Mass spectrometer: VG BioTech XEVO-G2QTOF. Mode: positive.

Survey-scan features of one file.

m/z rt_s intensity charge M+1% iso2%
995.007 415 4.9e2 - - -
498.757 415 4.4e2 - - -
274.624 415 3.7e2 - - -
304.621 415 6.8e2 2 63 -
305.116 415 5.7e2 - - -
416.229 416 4.8e2 - - -
760.371 416 4.6e2 1 34 -
506.235 416 8.6e2 - - -
282.605 416 8.1e2 - - -
749.383 416 6.4e2 - - -
990.573 416 4.8e2 1 83 -
1001.003 416 4.0e2 - - -
284.109 416 9.2e2 - - -
759.865 416 6.7e2 - - -
526.224 416 6.6e2 - - -
986.019 416 6.0e2 - - -
1014.497 416 4.1e2 - - -
1018.574 416 6.7e2 - - -
274.620 416 3.8e2 - - -
757.351 416 3.6e2 - - -
995.535 416 5.3e2 - - -
506.748 416 3.7e2 - - -
506.227 416 7.2e2 - - -
996.500 416 4.4e2 - - -
506.239 416 7.7e2 - - -
996.533 416 3.9e2 - - -
171.088 417 5.2e2 - - -
304.117 417 6.6e2 - - -
505.295 417 6.4e2 - - -
996.519 417 5.1e2 - - -
266.158 417 3.9e2 - - -
758.870 417 3.7e2 - - -
1013.474 417 6.0e2 - - -
976.520 417 4.3e2 - - -
471.267 417 9.4e2 - - -
955.525 417 4.7e2 - - -
433.227 418 8.2e2 1 45 -
158.961 419 6.0e2 - - -
974.563 420 5.7e2 - - -
435.258 420 9.4e2 - - -
